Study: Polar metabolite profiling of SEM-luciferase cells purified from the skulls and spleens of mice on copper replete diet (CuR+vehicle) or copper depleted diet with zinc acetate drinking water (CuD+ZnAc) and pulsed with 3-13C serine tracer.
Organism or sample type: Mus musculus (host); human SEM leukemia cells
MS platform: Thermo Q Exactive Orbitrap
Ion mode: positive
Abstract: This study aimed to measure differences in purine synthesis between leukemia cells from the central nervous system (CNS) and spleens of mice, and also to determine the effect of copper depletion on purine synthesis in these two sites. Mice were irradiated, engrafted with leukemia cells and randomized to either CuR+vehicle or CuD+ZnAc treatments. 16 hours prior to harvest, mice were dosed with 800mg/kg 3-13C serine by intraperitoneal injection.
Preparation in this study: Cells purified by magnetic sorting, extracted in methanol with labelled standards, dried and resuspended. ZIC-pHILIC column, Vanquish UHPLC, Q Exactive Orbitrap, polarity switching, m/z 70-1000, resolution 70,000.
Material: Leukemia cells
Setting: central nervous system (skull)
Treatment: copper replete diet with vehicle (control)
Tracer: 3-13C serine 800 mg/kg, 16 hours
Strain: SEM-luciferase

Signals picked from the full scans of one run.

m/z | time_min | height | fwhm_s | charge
186.148 | 5.12 | 1.2e5 | 10 | -
234.144 | 5.12 | 1.1e5 | 47 | -
702.504 | 5.12 | 1.0e5 | 36 | -
204.131 | 5.14 | 5.7e5 | 18 | -
140.034 | 5.14 | 9.7e4 | 9 | -
157.169 | 5.15 | 6.1e5 | 26 | -
250.982 | 5.15 | 1.8e5 | 39 | -
310.298 | 5.15 | 9.6e4 | 15 | -
186.112 | 5.17 | 1.3e5 | 28 | -
439.356 | 5.17 | 1.1e5 | 31 | -
305.145 | 5.17 | 1.1e5 | 24 | -
378.150 | 5.17 | 1.0e5 | 6 | -
185.091 | 5.19 | 3.6e5 | 16 | -
112.086 | 5.19 | 3.5e5 | 9 | -
140.081 | 5.19 | 1.6e5 | 16 | -
381.152 | 5.19 | 1.5e5 | 35 | -
137.081 | 5.19 | 1.3e5 | 8 | -
257.071 | 5.19 | 1.3e5 | 9 | -
95.060 | 5.19 | 1.1e5 | 8 | -
217.115 | 5.19 | 9.6e4 | 12 | -
109.101 | 5.19 | 9.2e4 | 7 | -
138.054 | 5.21 | 7.5e5 | 29 | -
234.093 | 5.21 | 3.4e5 | 35 | -
97.076 | 5.21 | 2.4e5 | 18 | -
203.137 | 5.21 | 2.0e5 | 28 | -
118.052 | 5.21 | 1.9e5 | 18 | -
421.937 | 5.21 | 1.2e5 | 10 | -
516.004 | 5.21 | 1.1e5 | 12 | -
200.127 | 5.21 | 1.0e5 | 12 | -
813.945 | 5.21 | 9.5e4 | 12 | -
831.879 | 5.23 | 9.2e4 | 9 | -
328.991 | 5.29 | 9.9e4 | 12 | -
244.087 | 5.31 | 3.5e5 | 22 | -
396.072 | 5.31 | 2.9e5 | 14 | -
473.980 | 5.31 | 1.1e5 | 17 | -
186.075 | 5.33 | 3.3e5 | 52 | -
275.066 | 5.33 | 1.4e5 | 23 | -
326.994 | 5.33 | 1.3e5 | 12 | -
338.143 | 5.35 | 9.4e4 | 18 | -
198.086 | 5.37 | 2.9e5 | 42 | -
134.081 | 5.37 | 1.4e5 | 24 | -
72.044 | 5.37 | 1.2e5 | 28 | -
133.079 | 5.37 | 1.0e5 | 15 | -
199.143 | 5.37 | 1.0e5 | 13 | -
298.085 | 5.37 | 9.4e4 | 10 | -
219.094 | 5.39 | 4.3e5 | 63 | -
224.110 | 5.39 | 1.4e5 | 17 | -
126.054 | 5.39 | 1.3e5 | 54 | -
131.155 | 5.39 | 1.1e5 | 10 | -
145.985 | 5.39 | 1.1e5 | 43 | -
547.975 | 5.39 | 1.0e5 | 15 | -
747.575 | 5.39 | 9.7e4 | 14 | -
146.081 | 5.40 | 1.6e5 | 35 | -
118.121 | 5.40 | 1.5e5 | 43 | -
188.127 | 5.40 | 1.4e5 | 63 | -
751.378 | 5.40 | 1.3e5 | 32 | -
528.369 | 5.40 | 1.3e5 | 17 | -
477.921 | 5.40 | 1.3e5 | 14 | -
128.143 | 5.40 | 1.0e5 | 22 | -
244.148 | 5.40 | 9.1e4 | 21 | -
204.085 | 5.42 | 6.2e5 | 48 | -
466.878 | 5.42 | 4.5e5 | 18 | -
160.017 | 5.42 | 4.4e5 | 20 | -
158.117 | 5.42 | 2.2e5 | 30 | -
792.573 | 5.42 | 1.8e5 | 14 | 1
257.071 | 5.42 | 1.4e5 | 15 | -
126.066 | 5.42 | 1.0e5 | 12 | -
283.181 | 5.42 | 1.0e5 | 17 | -
192.049 | 5.44 | 1.1e6 | 21 | -
244.073 | 5.44 | 1.8e5 | 42 | -
196.096 | 5.44 | 1.2e5 | 43 | -
151.096 | 5.44 | 1.1e5 | 50 | -
468.875 | 5.44 | 9.3e4 | 15 | -
166.070 | 5.46 | 1.8e5 | 25 | -
752.374 | 5.46 | 1.3e5 | 47 | -
159.148 | 5.46 | 1.2e5 | 32 | -
159.076 | 5.46 | 1.2e5 | 27 | -
179.125 | 5.48 | 2.7e5 | 45 | -
211.178 | 5.48 | 1.3e5 | 50 | -
118.081 | 5.50 | 2.6e5 | 9 | -
119.085 | 5.50 | 1.3e5 | 6 | -
200.127 | 5.50 | 1.1e5 | 23 | -
410.051 | 5.52 | 9.8e5 | 8 | -
366.048 | 5.52 | 3.7e5 | 8 | -
444.018 | 5.52 | 3.0e5 | 8 | -
347.056 | 5.52 | 2.4e5 | 13 | -
426.011 | 5.52 | 2.0e5 | 10 | -
583.072 | 5.52 | 1.9e5 | 5 | -
202.070 | 5.52 | 1.1e5 | 17 | -
232.077 | 5.52 | 1.0e5 | 21 | -
233.072 | 5.54 | 1.1e6 | 8 | -
383.074 | 5.54 | 8.7e5 | 5 | -
428.059 | 5.54 | 7.7e5 | 6 | -
388.029 | 5.54 | 5.5e5 | 7 | -
152.056 | 5.54 | 4.3e5 | 18 | -
348.040 | 5.54 | 3.8e5 | 8 | -
174.039 | 5.54 | 3.7e5 | 18 | -
409.055 | 5.54 | 3.1e5 | 10 | -
349.071 | 5.54 | 3.0e5 | 5 | -
84.080 | 5.54 | 3.0e5 | 22 | -
